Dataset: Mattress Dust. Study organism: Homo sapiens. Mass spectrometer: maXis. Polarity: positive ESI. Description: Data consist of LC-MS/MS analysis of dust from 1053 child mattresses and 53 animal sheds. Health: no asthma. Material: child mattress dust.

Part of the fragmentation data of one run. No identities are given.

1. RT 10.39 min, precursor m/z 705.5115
strong (>30%): 705.5114

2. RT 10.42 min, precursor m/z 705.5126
strong (>30%): 705.5107
weak (<5%): 703.4702

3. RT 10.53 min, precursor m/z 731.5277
strong (>30%): 731.5262

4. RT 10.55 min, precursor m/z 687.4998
strong (>30%): 687.5001
weak (<5%): 134.0858

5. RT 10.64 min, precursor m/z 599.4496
strong (>30%): 599.4490
weak (<5%): 596.3897

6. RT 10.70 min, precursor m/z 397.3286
strong (>30%): 397.3292
medium (5-30%): 382.3994

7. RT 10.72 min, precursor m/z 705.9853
strong (>30%): 133.0873 144.0774 166.0914 177.1105
medium (5-30%): 188.1011 221.1392 265.1599 333.1884 377.2141 421.2390 657.3592

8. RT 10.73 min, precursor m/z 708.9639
strong (>30%): 708.9612
medium (5-30%): 133.0849 144.0777 166.0905 177.1122 188.1032 221.1374 333.1899

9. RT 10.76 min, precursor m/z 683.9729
strong (>30%): 133.0845 144.0759 166.0912 177.1133 188.1033 221.1377
medium (5-30%): 178.1123 222.1414 265.1619 289.1557 333.1912 377.2107 399.2875 413.2823 419.2276 421.2436 457.3029 573.3909 657.3674

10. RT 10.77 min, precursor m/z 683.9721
strong (>30%): 133.0848 144.0753 166.0885 177.1129 188.1019 210.1152 221.1378 333.1894 377.2226 421.2496 680.4368
medium (5-30%): 134.0879 199.1231 265.1606 289.1595 469.3481 613.3347

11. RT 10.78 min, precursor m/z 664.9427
strong (>30%): 664.9382
medium (5-30%): 133.0855 144.0771 166.0892 177.1118 188.1034 210.1113
weak (<5%): 117.0911 221.1350 333.1924 377.2112 421.2431 613.3549 661.4813

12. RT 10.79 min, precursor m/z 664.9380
strong (>30%): 664.9372
medium (5-30%): 133.0846 144.0755 177.1114
weak (<5%): 166.0932 188.1020 210.1182 221.1349 232.1336 333.1871 377.2174 421.2391 601.4622 657.3691

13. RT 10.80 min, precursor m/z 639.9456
strong (>30%): 133.0859 144.0776 166.0911 177.1121 221.1354
medium (5-30%): 102.0654 188.1012 210.1198 283.1743 333.1902 377.2134 421.2429 455.3291 457.3088

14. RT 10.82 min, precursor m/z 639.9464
strong (>30%): 133.0863 144.0754 166.0907 177.1122 377.2133
medium (5-30%): 117.0884 131.0735 155.0980 168.1055 188.1017 210.1122 221.1372 265.1644 289.1605 333.1862 375.1977 421.2402 422.2516 455.3295 465.2610 471.3258 513.3728 569.3211 613.3472

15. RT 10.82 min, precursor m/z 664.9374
strong (>30%): 664.9404
medium (5-30%): 133.0821 144.0743 166.0877 421.2387

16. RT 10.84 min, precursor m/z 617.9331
strong (>30%): 133.0860 144.0755 166.0879 177.1127 377.2180 615.4442
medium (5-30%): 124.0846 134.0877 155.0968 188.1017 195.1207 210.1136 221.1378 232.1281 265.1685 333.1853 375.2001 391.1938 413.2862 421.2388 463.2560 469.3414 485.3408 613.3369

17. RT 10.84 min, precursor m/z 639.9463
strong (>30%): 124.0793 133.0843 144.0758 166.0899 177.1116 188.0985 333.1923 421.2445
medium (5-30%): 155.0982 210.1212 377.2128

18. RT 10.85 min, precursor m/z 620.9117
strong (>30%): 620.9112
medium (5-30%): 133.0861 144.0753 188.1043
weak (<5%): 166.0876 177.1123 210.1189 221.1343 333.1894 377.2162 421.2380 458.3161 465.2615 570.3152 617.4562

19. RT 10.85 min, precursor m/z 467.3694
strong (>30%): 467.3696
medium (5-30%): 466.5355 467.5396

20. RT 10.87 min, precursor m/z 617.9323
strong (>30%): 133.0843 144.0754 166.0900 177.1126 188.1057 221.1384 377.2155 421.2420 499.3553 569.3177 615.4419
medium (5-30%): 122.0629 155.0973 276.1526 289.1575 331.1699 333.1896 378.2148 419.2231 479.2462 613.3396

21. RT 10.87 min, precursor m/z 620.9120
strong (>30%): 620.9109
medium (5-30%): 144.0760 166.0901
weak (<5%): 177.1118 377.2117

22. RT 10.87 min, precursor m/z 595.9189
strong (>30%): 133.0862 144.0755 177.1115 188.1033 377.2132 421.2393
medium (5-30%): 155.0953 166.0887 175.0958 178.1166 210.1134 221.1363 287.1428 289.1574 333.1890 375.2063 378.2220 469.3464 571.4214

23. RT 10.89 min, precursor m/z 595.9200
strong (>30%): 133.0860 144.0762 166.0887 177.1118 188.1031 221.1357 377.2122
medium (5-30%): 102.0688 155.1003 289.1606 333.1847 334.1818 413.2803 419.2189 421.2372 457.3062 463.2518 465.2665 499.3693 507.2788 529.3696 558.4166 567.3032 569.3077

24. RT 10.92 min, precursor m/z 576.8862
strong (>30%): 576.8860
medium (5-30%): 133.0867 144.0766 177.1124 221.1428 377.2222 378.2219
weak (<5%): 188.1046 333.1925 375.1917 421.2471 523.2600 525.2881 569.3134

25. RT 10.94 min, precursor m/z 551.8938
strong (>30%): 133.0864 144.0766 177.1118
medium (5-30%): 102.0662 124.0774 155.0949 166.0916 221.1377 427.2882 525.2886

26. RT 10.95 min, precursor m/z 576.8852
strong (>30%): 576.8841
medium (5-30%): 133.0848 144.0770 177.1121 188.1014 199.0931 421.2399 574.4429

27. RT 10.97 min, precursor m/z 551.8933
strong (>30%): 133.0855 144.0764 166.0904 177.1111 188.1024 377.2136 421.2447 525.2873
medium (5-30%): 102.0644 199.0959 221.1380 289.1603 333.1830 347.1526 375.2021 378.2176 413.2827 419.2292 437.2320 471.3217 481.2533 499.3577 513.3823 514.3717 526.2877

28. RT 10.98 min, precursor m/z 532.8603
strong (>30%): 532.8572
medium (5-30%): 133.0861 144.0742 166.0900 177.1144 421.2402 525.2939 530.4107
weak (<5%): 188.1073

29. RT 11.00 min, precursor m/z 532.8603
strong (>30%): 532.8607
medium (5-30%): 133.0871 144.0755 166.0915 177.1118 210.1132 215.1277 333.1964 419.2231 525.2906
weak (<5%): 188.1032 481.2578

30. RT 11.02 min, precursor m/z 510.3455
strong (>30%): 510.3446
medium (5-30%): 133.0845 144.0766 166.0930 177.1108 377.2132
weak (<5%): 178.1134

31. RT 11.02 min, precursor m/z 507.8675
strong (>30%): 133.0856 144.0769 166.0897 177.1114 333.1900 375.1948 377.2181 421.2389 481.2597
medium (5-30%): 131.0716 471.3298 499.3732

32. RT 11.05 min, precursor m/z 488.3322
strong (>30%): 488.3298
medium (5-30%): 144.0761

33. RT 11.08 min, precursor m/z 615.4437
strong (>30%): 615.4425
medium (5-30%): 613.4648

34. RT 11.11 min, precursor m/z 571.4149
strong (>30%): 571.4173
weak (<5%): 173.1571 569.4310

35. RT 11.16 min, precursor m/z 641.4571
strong (>30%): 641.4601

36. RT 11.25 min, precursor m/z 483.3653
strong (>30%): 483.3654

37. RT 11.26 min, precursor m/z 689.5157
strong (>30%): 689.5168

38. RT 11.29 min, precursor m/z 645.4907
strong (>30%): 645.4913

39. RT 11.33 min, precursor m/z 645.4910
strong (>30%): 645.4896
weak (<5%): 643.4732
